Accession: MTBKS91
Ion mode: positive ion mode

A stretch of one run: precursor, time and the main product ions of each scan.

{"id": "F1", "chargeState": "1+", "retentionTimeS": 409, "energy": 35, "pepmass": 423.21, "x": [160.08, 177.08, 202.10, 226.18, 242.95, 267.15, 358.23, 369.22, 387.20, 388.23, 405.19, 406.24], "ab": [37, 23, 3, 2, 2, 2, 3, 3, 3, 2, 6, 100]}

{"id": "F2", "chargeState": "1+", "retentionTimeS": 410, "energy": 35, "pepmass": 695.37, "x": [222.15, 223.17, 293.19, 294.33, 457.25, 458.34, 474.31, 475.35, 513.37, 531.39, 532.40, 677.62, 678.48, 679.45], "ab": [78, 15, 100, 25, 30, 13, 55, 24, 14, 52, 24, 13, 43, 24]}

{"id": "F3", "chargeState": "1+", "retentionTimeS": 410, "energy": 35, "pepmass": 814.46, "x": [574.42, 605.35, 634.39, 754.46], "ab": [24, 6, 100, 2]}

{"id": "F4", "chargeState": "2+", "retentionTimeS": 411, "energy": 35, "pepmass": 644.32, "x": [295.18, 369.23, 426.35, 482.48, 515.31, 563.29, 568.66, 569.61, 600.34, 626.14, 634.20, 635.30, 652.26, 814.09], "ab": [5, 11, 6, 5, 17, 6, 12, 5, 8, 17, 7, 16, 13, 100]}

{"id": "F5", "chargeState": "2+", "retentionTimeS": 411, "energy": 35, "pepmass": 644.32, "x": [294.99, 324.89, 412.42, 456.94, 472.13, 515.29, 554.23, 634.27, 635.31, 652.12, 653.15, 813.39, 814.10, 815.16], "ab": [18, 8, 4, 7, 6, 4, 5, 6, 4, 20, 10, 10, 100, 71]}

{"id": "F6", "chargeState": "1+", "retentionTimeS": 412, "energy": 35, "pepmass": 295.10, "x": [97.03, 114.99, 126.94, 132.95, 145.04, 162.92, 217.06, 222.97, 240.77, 258.27, 258.92, 276.95], "ab": [14, 44, 14, 6, 15, 25, 3, 11, 61, 16, 100, 11]}

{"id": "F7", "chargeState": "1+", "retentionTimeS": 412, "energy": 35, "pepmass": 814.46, "x": [557.42, 574.46, 605.24, 634.35, 652.47, 754.39], "ab": [2, 22, 7, 100, 2, 3]}

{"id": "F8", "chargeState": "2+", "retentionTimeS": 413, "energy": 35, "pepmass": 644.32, "x": [397.38, 415.15, 435.38, 487.17, 515.25, 568.29, 605.40, 625.26, 626.34, 634.36, 634.97, 636.74, 814.21, 1053.88], "ab": [19, 22, 34, 24, 61, 39, 23, 83, 41, 28, 23, 22, 100, 18]}

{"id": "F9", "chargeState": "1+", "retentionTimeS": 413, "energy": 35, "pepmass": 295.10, "x": [97.05, 114.99, 127.06, 132.98, 145.07, 163.03, 216.90, 222.92, 239.29, 240.77, 258.83, 277.08], "ab": [12, 37, 13, 7, 13, 26, 5, 11, 3, 56, 100, 9]}

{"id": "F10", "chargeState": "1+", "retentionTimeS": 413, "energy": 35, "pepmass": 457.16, "x": [163.05, 191.16, 209.18, 240.58, 258.99, 295.02, 324.37, 324.97, 326.16, 376.21, 420.77, 439.15], "ab": [5, 3, 2, 3, 8, 100, 7, 52, 2, 5, 2, 23]}

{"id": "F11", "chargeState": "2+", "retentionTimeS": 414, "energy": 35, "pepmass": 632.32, "x": [271.08, 308.13, 324.84, 485.88, 526.55, 542.39, 559.60, 573.83, 610.28, 614.52, 623.15, 772.36, 790.25, 861.59], "ab": [6, 8, 9, 7, 24, 7, 9, 6, 30, 34, 19, 26, 100, 11]}

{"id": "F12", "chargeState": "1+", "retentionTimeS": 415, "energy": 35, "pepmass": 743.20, "x": [303.08, 435.07, 448.92, 465.00, 579.05, 580.68, 597.01, 610.39, 611.05], "ab": [100, 9, 5, 17, 3, 3, 11, 4, 18]}
